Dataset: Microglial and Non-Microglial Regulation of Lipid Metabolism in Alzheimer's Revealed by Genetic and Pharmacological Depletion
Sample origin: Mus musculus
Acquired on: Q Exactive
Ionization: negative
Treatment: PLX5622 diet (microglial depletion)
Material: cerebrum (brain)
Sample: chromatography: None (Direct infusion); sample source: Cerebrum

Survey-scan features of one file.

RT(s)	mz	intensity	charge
10	693.469	1.4e4	-
13	885.547	4.3e4	1
15	834.527	8.1e4	1
15	678.433	8.0e4	1
27	695.262	1.1e5	1
27	677.252	6.6e4	1
27	677.296	6.1e4	1
27	594.962	4.2e4	-
27	587.217	3.9e4	1
27	713.272	3.8e4	1
27	621.355	3.8e4	1
27	569.251	3.8e4	1
27	643.254	3.2e4	-
27	749.281	2.8e4	-
27	557.251	2.7e4	-
27	644.959	2.6e4	-
27	651.244	2.4e4	1
27	571.111	2.3e4	-
27	661.265	2.2e4	-
27	607.228	1.9e4	-
27	739.243	1.8e4	-
27	757.253	1.7e4	-
27	671.309	1.6e4	-
27	597.510	1.6e4	-
27	634.237	1.6e4	-
27	721.283	1.5e4	-
27	561.234	1.4e4	-
27	719.287	1.4e4	-
27	562.192	1.4e4	-
27	571.219	1.4e4	-
27	705.290	1.4e4	-
27	699.265	1.3e4	-
27	689.261	1.3e4	-
27	557.182	3.5e4	-
27	556.226	2.2e4	-
27	694.955	1.7e4	-
27	621.223	1.6e4	-
27	551.240	1.5e4	-
27	573.108	1.3e4	-
30	618.329	1.8e4	-
30	732.433	1.5e4	-
31	834.565	3.2e4	1
32	863.608	8.5e4	-
32	812.540	7.7e4	-
32	893.618	6.2e4	-
32	678.462	2.6e4	-
32	851.572	2.2e4	-
32	877.588	2.2e4	-
32	749.526	1.8e4	-
35	902.636	3.0e4	-
35	722.467	2.3e4	-
35	699.477	2.0e4	1
35	733.483	1.5e4	-
35	733.414	1.4e4	-
35	834.526	1.1e7	1
35	678.432	7.9e6	1
35	885.546	4.5e6	1
35	788.541	2.8e6	1
35	888.620	1.5e6	1
35	778.511	1.3e6	1
35	572.306	1.0e6	1
35	857.515	1.0e6	1
35	693.468	9.8e5	1
35	786.526	9.2e5	1
35	883.531	8.9e5	1
35	810.526	8.5e5	1
35	838.556	6.4e5	1
35	619.413	5.5e5	2
35	591.400	4.3e5	1
35	760.510	3.9e5	1
35	747.515	3.7e5	-
35	628.369	3.6e5	1
35	906.631	3.3e5	1
35	878.600	3.3e5	1
35	904.615	3.1e5	1
35	832.511	2.9e5	1
35	673.479	2.8e5	1
35	848.541	2.8e5	1
35	744.479	2.8e5	1
35	602.317	2.6e5	1
35	701.510	2.5e5	1
35	882.525	2.4e5	-
35	816.573	2.4e5	1
35	774.542	2.3e5	1
35	878.494	2.0e5	1
35	865.499	1.8e5	1
35	909.546	1.8e5	1
35	824.542	1.8e5	1
35	761.490	1.7e5	2
35	881.515	1.7e5	-
35	863.562	1.6e5	1
35	735.476	1.4e5	2
35	862.605	1.3e5	-
35	832.547	1.3e5	1
35	886.603	1.2e5	1
35	806.544	1.2e5	1
35	797.530	1.2e5	-
35	724.483	1.1e5	2
35	723.494	1.1e5	1
35	804.515	1.1e5	1
35	747.477	1.1e5	2
35	760.484	1.1e5	2
35	814.558	1.0e5	1
35	699.494	9.7e4	-
35	842.588	9.6e4	1
35	808.511	9.5e4	-
35	860.589	9.4e4	1
35	806.495	9.3e4	1
35	892.615	9.2e4	-
35	769.500	8.8e4	1
35	773.530	8.3e4	-
35	784.547	8.2e4	1
35	663.422	7.7e4	1
35	772.483	7.7e4	2
35	742.537	7.3e4	-
35	844.605	7.0e4	1
35	721.499	6.9e4	-
35	876.584	6.7e4	-
35	861.546	6.6e4	1
35	876.620	6.6e4	1
35	650.401	6.5e4	1
35	784.483	6.1e4	2
35	744.552	6.0e4	-
35	713.491	5.9e4	2
35	632.327	5.7e4	-
35	822.539	4.8e4	1
35	665.438	4.8e4	-
35	830.533	4.7e4	-
35	782.495	4.6e4	-
35	762.999	4.6e4	1
35	841.498	4.4e4	-
35	850.568	4.3e4	-
35	596.469	4.3e4	1
35	734.469	4.2e4	-
35	710.467	4.2e4	2
35	712.484	4.1e4	2
35	729.561	4.1e4	-
35	758.531	4.0e4	-
35	874.605	3.7e4	-
35	746.970	3.7e4	-
35	703.299	3.6e4	1
35	781.532	3.4e4	-
35	800.541	3.3e4	1
35	794.567	3.3e4	1
35	818.531	3.1e4	-
35	907.531	3.1e4	1
35	721.334	3.1e4	1
35	892.530	3.1e4	1
35	783.978	3.0e4	-
35	711.530	2.9e4	-
35	860.542	2.9e4	-
35	871.531	2.9e4	-
35	696.465	2.9e4	-
35	796.483	2.9e4	2
35	902.600	2.8e4	-
35	768.543	2.8e4	-
35	796.510	2.8e4	-
35	647.463	2.7e4	-
35	835.570	2.6e4	-
35	937.804	2.6e4	-
35	812.578	2.6e4	-
35	866.588	2.6e4	-
35	750.480	2.6e4	-
35	846.524	2.5e4	-
35	819.515	2.5e4	-
35	755.575	2.5e4	-
35	581.512	2.4e4	-
35	787.437	2.4e4	-
35	646.360	2.4e4	-
35	836.576	2.3e4	-
35	830.589	2.3e4	1
35	686.517	2.2e4	-
35	736.438	2.2e4	-
35	729.541	2.2e4	1
35	721.461	2.2e4	-
35	801.402	2.1e4	-
35	872.635	2.1e4	-
35	640.263	2.0e4	-
35	671.463	2.0e4	-
35	717.524	2.0e4	-
35	657.532	2.0e4	-
35	727.525	2.0e4	-
35	715.000	2.0e4	-
35	784.510	2.0e4	-
35	645.447	1.9e4	-
35	729.454	1.8e4	-
35	659.945	1.6e4	-
35	973.548	1.6e4	-
35	858.620	1.5e4	-
35	617.330	1.4e4	-
35	742.384	1.4e4	-
35	585.486	1.4e4	-
36	726.369	3.8e5	1
36	756.380	1.8e5	1
36	723.476	6.5e4	2
36	821.543	4.7e4	-
36	718.464	4.4e4	-
36	771.392	4.3e4	-
36	854.495	4.3e4	1
36	870.619	3.6e4	1
